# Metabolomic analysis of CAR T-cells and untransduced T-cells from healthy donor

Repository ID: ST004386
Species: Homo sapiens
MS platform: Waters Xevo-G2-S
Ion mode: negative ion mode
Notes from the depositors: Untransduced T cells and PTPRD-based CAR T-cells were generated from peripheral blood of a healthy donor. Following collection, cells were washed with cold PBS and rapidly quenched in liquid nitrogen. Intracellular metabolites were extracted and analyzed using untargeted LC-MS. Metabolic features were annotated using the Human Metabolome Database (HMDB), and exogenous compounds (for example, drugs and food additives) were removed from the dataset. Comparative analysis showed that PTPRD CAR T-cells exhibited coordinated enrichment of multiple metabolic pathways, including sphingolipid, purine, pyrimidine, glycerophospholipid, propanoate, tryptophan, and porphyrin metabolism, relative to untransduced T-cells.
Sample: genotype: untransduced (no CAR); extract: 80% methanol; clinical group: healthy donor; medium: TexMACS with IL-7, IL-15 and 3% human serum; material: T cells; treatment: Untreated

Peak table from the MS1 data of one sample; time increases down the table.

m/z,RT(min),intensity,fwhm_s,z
610.933,15.52,4.4e4,24,1
910.922,15.52,3.9e4,14,1
368.999,15.54,1.9e7,51,-
848.951,15.54,4.2e6,24,1
826.968,15.54,3.7e6,21,1
412.981,15.54,3.7e6,27,1
369.178,15.54,2.9e6,24,-
218.994,15.54,1.7e6,27,1
1284.916,15.54,1.1e6,21,1
369.319,15.54,9.8e5,26,-
480.971,15.54,7.3e5,37,1
369.431,15.54,6.8e5,25,-
370.176,15.54,6.1e5,23,-
370.284,15.54,4.8e5,27,-
369.361,15.54,4.7e5,26,-
369.273,15.54,4.7e5,28,-
369.233,15.54,3.9e5,44,-
370.378,15.54,3.1e5,28,-
370.420,15.54,3.1e5,26,-
371.477,15.54,2.0e5,19,-
372.738,15.54,1.9e5,21,-
916.939,15.54,1.9e5,21,1
372.791,15.54,1.7e5,21,-
849.236,15.54,1.7e5,20,-
373.829,15.54,1.6e5,27,-
827.250,15.54,1.5e5,15,-
373.925,15.54,1.5e5,20,-
374.881,15.54,1.4e5,24,-
373.741,15.54,1.4e5,23,-
374.784,15.54,1.4e5,17,-
371.361,15.54,1.3e5,12,-
372.613,15.54,1.3e5,14,-
374.965,15.54,1.1e5,9,-
371.530,15.54,1.0e5,14,-
370.513,15.54,9.5e4,11,-
280.992,15.54,8.4e4,26,1
375.008,15.54,8.3e4,10,-
984.928,15.54,8.0e4,19,1
373.965,15.54,7.0e4,11,-
371.568,15.54,6.9e4,10,-
373.663,15.54,6.7e4,8,-
372.878,15.54,6.4e4,10,-
372.569,15.54,4.7e4,8,-
1052.918,15.54,4.5e4,19,1
849.472,15.54,3.8e4,15,-
548.961,15.55,1.9e5,31,-
374.834,15.55,1.3e5,21,-
372.699,15.55,8.1e4,23,-
1069.114,15.55,7.7e4,5,1
374.746,15.55,7.0e4,8,-
616.950,15.57,1.3e5,35,1
752.929,15.57,6.3e4,37,1
684.939,15.60,9.6e4,36,1
454.970,15.60,3.6e4,25,1
373.696,15.62,1.2e5,20,-
820.918,15.67,4.6e4,38,-
1300.889,15.71,5.2e4,30,1
271.237,15.71,4.1e4,5,1
864.923,15.73,1.0e5,49,-
900.059,15.73,6.2e4,35,1
339.131,15.73,4.1e4,5,-
655.444,15.76,1.3e5,4,1
1069.429,15.76,1.1e5,4,1
304.925,15.98,2.3e5,4,-
160.983,15.98,1.5e5,4,-
842.939,16.06,6.4e4,47,1
1225.139,16.06,5.1e4,3,1
428.953,16.08,6.1e4,43,-
387.170,16.15,1.3e5,6,1
452.939,16.30,6.6e4,196,-
724.898,16.30,4.0e4,55,1
520.929,16.32,8.1e4,196,-
367.241,16.34,1.1e5,4,1
588.919,16.34,8.5e4,196,-
656.909,16.35,5.6e4,192,1
316.959,16.41,7.7e4,198,-
398.248,16.44,2.5e6,4,1
248.969,16.49,1.1e5,78,-
384.950,16.49,5.3e4,195,-
409.325,16.51,5.8e4,10,1
396.231,16.53,1.1e5,4,1
367.240,16.53,5.3e4,5,1
825.136,16.61,1.4e5,4,1
1193.114,16.61,6.3e4,5,1
909.457,16.65,3.8e4,4,1
826.969,16.66,6.5e5,16,1
369.435,16.68,1.2e5,6,-
355.171,16.68,1.1e5,4,1
369.282,16.68,1.0e5,6,1
594.417,16.68,9.6e4,4,-
842.940,16.68,6.9e4,17,1
370.186,16.68,3.8e4,5,-
255.242,16.68,3.6e4,7,1
848.951,16.71,9.7e5,17,1
864.923,16.71,1.2e5,16,1
916.941,16.71,7.6e4,7,1
1284.919,16.73,2.0e5,13,1
396.232,16.82,1.1e5,5,1
368.248,16.87,4.5e4,4,-
293.189,16.89,4.9e4,106,-
304.925,16.98,2.2e5,4,1
164.934,16.98,6.6e4,6,-
265.157,17.03,7.0e5,29,1
333.147,17.03,9.8e4,30,1
267.155,17.09,4.9e4,46,-
459.341,17.24,4.4e4,6,-
899.080,17.38,3.7e4,5,1
441.219,17.43,4.3e4,5,1
601.554,17.53,7.2e4,71,-
669.484,17.58,4.0e4,5,1
353.213,17.67,1.6e5,46,1
369.334,17.91,1.4e5,9,-
383.203,17.91,1.0e5,5,1
650.481,17.91,4.9e4,3,-
369.234,17.91,4.8e4,5,-
666.475,17.91,4.2e4,4,1
848.951,17.96,3.6e5,10,1
826.968,17.96,2.7e5,11,1
1284.918,17.96,5.6e4,6,1
304.925,17.98,2.2e5,4,-
164.934,17.98,6.5e4,4,-
409.326,18.09,1.9e6,5,1
514.912,18.38,5.3e4,60,1
650.891,18.42,4.5e4,148,-
505.350,18.54,3.7e4,7,1
582.902,18.64,5.6e4,149,-
365.153,18.67,1.1e5,51,1
297.164,18.69,6.7e5,51,1
446.922,18.93,4.0e4,73,-
378.932,18.95,5.9e4,75,-
310.942,18.95,4.4e4,154,1
164.934,18.98,6.6e4,15,-
242.952,19.18,8.3e4,139,-
440.904,19.20,9.7e4,20,1
508.894,19.20,7.6e4,19,1
576.884,19.20,5.4e4,17,1
510.884,19.20,5.0e4,17,-
706.846,19.20,3.9e4,17,-
512.881,19.20,3.9e4,17,-
638.856,19.21,6.5e4,19,1
288.946,19.23,9.3e4,21,1
372.914,19.23,6.7e4,20,1
320.898,19.23,6.4e4,22,-
174.963,19.25,7.8e5,23,1
160.983,19.25,2.2e5,24,1
130.972,19.25,1.6e5,22,1
502.877,19.25,1.3e5,9,1
146.967,19.25,1.3e5,24,1
570.867,19.25,1.1e5,19,1
700.829,19.25,4.5e4,20,1
308.918,19.25,3.7e4,21,-
304.925,19.27,7.4e5,20,1
434.887,19.27,2.1e5,9,1
632.839,19.27,6.6e4,8,1
427.126,19.27,5.6e4,21,1
564.848,19.27,5.5e4,7,-
180.980,19.39,1.0e5,16,1
248.091,19.40,2.4e5,13,2
206.980,19.40,5.8e4,23,-
230.964,19.40,4.6e4,16,-
519.168,19.40,4.1e4,11,1
184.957,19.42,7.1e4,16,1
597.955,19.45,7.5e4,8,1
561.993,19.45,7.2e4,9,1
210.957,19.45,4.6e4,20,-
547.977,19.47,3.5e5,10,1
625.957,19.47,1.9e5,10,1
529.966,19.47,1.3e5,9,1
647.929,19.47,5.3e4,10,-
575.972,19.47,4.3e4,9,1
524.950,19.56,1.1e5,11,1
602.929,19.56,4.7e4,11,1
146.945,19.57,4.5e4,13,-
150.922,19.57,4.3e4,35,-
340.849,19.59,4.6e4,26,1
219.854,19.68,6.4e4,7,1
197.815,19.69,4.0e4,5,-
116.934,19.75,4.4e5,13,-
115.926,19.75,1.8e5,27,-
117.934,19.75,6.0e4,14,-
99.931,19.75,5.1e4,16,-
294.841,19.76,4.4e4,19,1
265.837,19.76,4.0e4,10,-
194.913,19.81,5.6e4,44,-
558.920,19.85,1.6e5,29,1
626.911,19.90,3.7e4,28,-
654.912,19.92,5.5e4,32,1
183.920,19.92,4.4e4,64,-
195.920,19.95,3.8e4,61,-
535.892,20.09,4.7e4,68,1
304.925,21.14,2.0e5,4,1
434.888,21.14,4.1e4,4,-
